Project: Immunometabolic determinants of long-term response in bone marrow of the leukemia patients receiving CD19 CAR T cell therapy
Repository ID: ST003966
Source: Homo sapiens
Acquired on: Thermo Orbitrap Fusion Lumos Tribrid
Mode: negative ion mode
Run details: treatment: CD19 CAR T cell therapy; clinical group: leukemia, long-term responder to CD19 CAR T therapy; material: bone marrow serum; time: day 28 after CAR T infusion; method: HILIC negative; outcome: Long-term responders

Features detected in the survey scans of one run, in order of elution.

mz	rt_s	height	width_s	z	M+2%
134.8946	248	3.6e5	34	-	-
194.9059	248	2.0e5	3	-	-
160.9374	248	1.9e5	30	-	-
342.9876	248	1.8e5	6	-	-
136.8917	248	1.2e5	35	-	-
412.0219	249	3.7e5	18	1	-
366.1536	249	3.7e5	19	-	-
340.2034	249	3.4e5	93	-	-
353.0604	249	2.3e5	16	-	-
495.1183	249	1.5e5	11	-	-
153.0306	249	1.1e5	22	-	-
363.1415	249	1.1e5	14	-	-
738.3960	249	1.1e5	15	-	-
569.2546	249	1.0e5	17	-	-
367.0454	249	9.1e4	22	-	-
319.0786	249	7.2e4	14	-	-
152.0353	250	4.5e5	20	-	-
326.0690	250	1.2e5	11	-	-
373.1254	250	1.0e5	19	-	-
155.0463	250	7.8e4	22	-	-
104.0100	250	7.3e4	34	-	-
111.0200	251	9.9e5	20	-	-
121.0506	251	6.6e5	18	-	-
487.1322	251	6.5e5	15	-	-
360.9983	251	4.0e5	19	1	-
244.0602	251	3.9e5	9	-	-
537.2462	251	3.1e5	19	-	-
275.0762	251	1.8e5	9	-	-
122.0247	251	1.7e5	20	-	-
317.0629	251	9.7e4	18	-	-
166.0509	251	8.9e4	55	-	-
82.0298	251	3.5e5	19	-	-
282.0394	251	1.6e5	19	-	-
157.0134	251	8.3e4	27	-	-
373.1062	251	7.3e4	7	-	-
181.0718	252	7.4e5	17	-	-
140.0352	252	3.3e5	20	-	-
305.0992	252	2.6e5	19	-	-
328.0787	252	8.1e4	17	-	-
200.0565	252	8.1e5	19	-	-
246.0813	252	2.1e5	20	-	-
116.9332	252	1.3e5	19	-	-
364.0636	252	1.1e5	19	-	-
182.0459	252	7.5e4	18	-	-
243.0544	253	2.0e5	17	-	-
94.0298	253	9.7e4	26	-	-
417.0791	254	3.2e5	16	-	-
555.2387	254	1.6e5	15	-	-
488.1355	254	1.4e5	15	-	-
243.0735	255	6.6e5	19	-	-
307.0614	255	3.5e5	20	1	-
243.0853	255	1.5e5	18	-	-
135.0190	255	1.2e5	3	-	-
213.1132	255	1.0e5	24	-	-
251.0958	255	7.8e4	95	-	-
333.0942	255	4.8e5	21	1	-
401.0829	255	3.9e5	12	1	-
306.0162	255	1.2e5	24	-	-
243.0893	255	9.3e4	9	-	-
182.0321	255	7.1e4	23	-	-
290.9450	256	2.6e5	16	-	-
538.2497	256	1.0e5	18	-	-
199.0070	256	9.5e4	92	-	-
140.9863	256	8.9e4	91	-	-
190.0358	256	8.5e4	27	-	-
166.9937	256	7.8e4	167	-	-
467.1926	256	7.3e4	12	-	-
448.1366	257	1.6e5	12	-	-
332.0819	258	1.1e6	17	1	-
136.0371	258	2.0e5	23	-	-
99.0088	258	1.1e6	45	1	-
135.0277	258	8.1e5	6	-	-
287.0025	258	2.5e5	26	-	-
257.0780	258	2.2e5	21	-	-
133.0158	258	1.7e5	20	-	-
124.9882	258	9.2e4	12	-	-
281.0542	259	1.6e5	19	-	-
134.8158	259	1.2e5	15	-	-
274.9490	259	9.1e4	25	-	-
87.0104	259	3.5e5	17	-	-
112.9894	259	2.8e5	3	-	-
92.0279	259	1.6e5	21	-	-
178.2963	261	1.6e5	5	-	-
106.0284	261	7.8e4	17	-	-
347.0257	261	9.1e4	16	-	-
135.0226	262	3.7e5	7	-	-
308.0737	262	1.1e5	19	-	-
143.0350	262	7.8e4	67	-	-
278.0518	262	7.3e4	21	-	-
658.3963	262	9.6e5	24	1	10
261.0251	262	4.6e5	26	-	-
137.0352	262	3.1e5	22	-	-
381.1167	262	2.8e5	13	-	-
149.0278	262	2.3e5	27	-	-
309.0478	262	2.2e5	17	-	-
225.9621	262	1.0e5	19	-	-
304.9923	262	7.9e4	15	-	-
134.0235	262	7.3e4	12	-	-
290.9971	262	7.0e4	6	-	-
135.0385	263	1.1e6	9	-	-
99.9258	263	5.3e5	5	-	-
656.3804	263	4.5e5	23	-	-
135.0439	263	3.5e5	12	-	-
654.3652	263	3.2e5	23	-	-
678.3650	263	1.5e5	22	1	-
284.0888	263	1.5e5	20	-	-
332.9917	263	1.4e5	13	-	-
135.0171	263	1.4e5	5	-	-
341.1959	263	9.1e4	84	-	-
261.0034	263	7.7e4	22	-	-
181.0368	263	7.3e4	9	-	-
294.0552	265	2.7e5	19	-	-
220.0088	265	1.9e5	25	-	-
303.9906	265	6.5e5	20	-	-
217.0342	265	5.3e5	27	1	-
178.2974	265	1.2e5	10	-	-
309.0258	266	2.5e5	18	-	-
271.0698	266	1.6e5	10	-	-
194.9059	266	1.3e5	5	-	-
246.0326	266	1.2e5	17	-	-
135.2470	266	1.2e5	12	-	-
657.3837	266	2.0e5	13	-	-
655.3680	266	1.1e5	23	-	-
223.9640	267	1.8e5	23	-	-
429.2146	267	1.5e5	13	-	-
161.0092	267	1.3e5	59	-	-
364.0119	267	1.3e5	13	-	-
230.0493	267	9.9e4	24	-	-
223.0473	268	5.5e5	21	-	-
93.0287	268	2.9e5	19	-	-
171.0079	268	3.5e5	16	-	-
135.0201	268	3.0e5	13	-	-
340.1052	268	1.5e5	13	-	-
192.9898	268	1.4e5	21	-	-
173.0052	268	1.2e5	12	-	-
137.0313	269	1.5e5	19	-	-
134.8166	269	1.2e5	6	-	-
99.9258	269	5.0e5	31	-	-
135.0536	270	7.6e4	10	-	-
234.9565	270	5.4e5	20	-	-
251.1289	270	2.2e5	25	1	-
189.0041	270	1.2e5	30	-	-
253.1082	271	6.1e5	25	1	-
136.0396	272	1.1e5	9	-	-
462.2995	273	8.4e4	59	-	-
122.9757	273	1.0e6	33	-	-
288.9293	273	1.6e5	9	-	-
313.1750	273	7.3e4	91	-	-
116.9322	274	1.6e5	27	-	-
158.9451	274	1.3e5	20	-	-
193.0717	274	1.2e5	9	-	-
417.3226	274	9.4e4	50	-	-
254.0964	274	7.2e4	19	-	-
134.8947	275	3.5e5	18	-	-
136.8916	275	1.4e5	10	-	-
114.9898	275	7.7e4	37	-	-
158.9468	275	7.2e4	11	-	-
128.0353	276	1.6e5	37	-	-
234.0244	276	1.1e5	21	-	-
125.8999	276	8.3e4	18	-	-
87.0111	276	4.8e5	21	-	-
112.9892	276	2.8e5	35	1	-
291.9887	276	1.5e5	133	-	-
213.0171	276	1.4e5	31	-	-
215.0144	276	8.2e4	31	-	-
610.3733	277	9.3e5	23	-	-
253.0930	277	5.8e5	24	-	-
122.0840	277	4.6e5	62	-	-
585.3529	277	2.1e5	32	1	-
232.0593	277	1.1e5	32	-	-
290.9688	277	9.0e4	31	-	-
121.0777	277	7.1e4	53	-	-
207.1390	277	1.6e5	157	-	-
161.0456	278	1.7e5	103	-	-
256.0939	278	1.4e5	11	-	-
256.9691	279	1.1e5	19	-	-
197.0068	279	5.8e5	16	-	-
233.0317	279	2.2e5	28	-	-
233.0671	279	8.5e4	21	-	-
237.1088	280	1.7e5	145	-	-
152.0717	280	9.9e4	21	-	-
313.2386	281	7.3e4	43	-	-
608.3578	282	5.2e5	22	-	-
265.0565	282	3.1e5	29	-	-
630.3419	282	1.7e5	18	-	-
171.9864	282	9.2e4	22	-	-
124.9716	282	7.8e4	99	-	-
87.0128	283	8.6e4	20	-	-
255.9681	283	9.8e5	25	-	-
169.0118	284	3.7e5	20	-	-
209.0455	284	3.7e5	18	-	-
584.3476	284	1.5e5	21	-	-
558.3304	284	1.4e5	29	-	-
194.9058	284	1.0e5	6	-	-
148.0404	284	9.0e4	34	-	-
178.2973	284	1.8e5	3	-	-
89.0268	284	7.8e4	35	-	-
139.0149	284	7.0e4	43	-	-
606.3424	285	3.8e5	21	-	-
310.1745	285	1.0e5	38	-	-
